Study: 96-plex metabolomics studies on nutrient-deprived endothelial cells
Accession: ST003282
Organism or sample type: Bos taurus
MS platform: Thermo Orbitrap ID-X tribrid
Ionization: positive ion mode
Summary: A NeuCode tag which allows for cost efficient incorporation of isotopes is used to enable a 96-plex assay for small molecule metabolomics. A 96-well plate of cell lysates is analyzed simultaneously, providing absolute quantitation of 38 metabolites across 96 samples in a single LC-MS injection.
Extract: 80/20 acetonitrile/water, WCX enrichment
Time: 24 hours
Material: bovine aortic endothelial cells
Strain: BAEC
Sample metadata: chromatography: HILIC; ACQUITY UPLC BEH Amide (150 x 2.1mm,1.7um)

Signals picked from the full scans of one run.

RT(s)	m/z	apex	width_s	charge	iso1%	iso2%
364	243.225	1.5e5	7	-	-	-
364	243.297	1.2e5	6	-	-	-
366	240.278	2.1e5	11	-	-	-
370	245.310	7.5e5	7	-	-	-
376	241.282	2.0e5	7	-	-	-
379	244.303	3.4e5	20	-	-	-
379	243.297	1.4e5	9	-	-	-
380	244.291	1.4e5	29	-	-	-
380	245.295	1.2e5	14	-	-	-
384	244.229	4.7e5	4	-	-	-
384	245.247	1.5e5	9	-	-	-
384	244.220	1.3e5	10	-	-	-
386	242.229	1.3e5	7	-	-	-
386	242.217	1.2e5	9	-	-	-
387	243.283	2.4e5	14	-	-	-
388	242.288	1.2e5	7	-	-	-
389	244.273	1.6e5	5	-	-	-
390	244.229	6.5e5	9	-	-	-
390	243.222	1.2e5	4	-	-	-
395	244.286	1.2e5	8	-	-	-
395	244.273	1.1e5	4	-	-	-
400	241.254	1.6e5	6	-	-	-
401	245.235	4.6e5	6	-	-	-
401	243.274	2.2e5	8	-	-	-
402	244.211	9.9e5	9	-	-	-
402	214.129	1.1e6	11	-	-	-
402	216.144	1.1e6	13	-	-	-
402	213.113	3.0e5	13	-	-	-
402	244.273	5.7e5	3	-	-	-
402	244.264	2.2e5	4	1	27	5
403	214.126	2.4e5	9	-	-	-
404	241.254	5.0e5	4	-	-	-
404	247.283	4.9e5	6	-	-	-
405	215.126	5.7e5	9	-	-	-
405	215.135	5.5e5	11	-	-	-
405	212.225	2.2e5	6	-	-	-
405	244.273	9.6e5	3	-	-	-
405	243.274	5.7e5	10	1	8	15
406	241.255	6.6e5	6	1	12	3
406	245.235	4.2e5	8	-	-	-
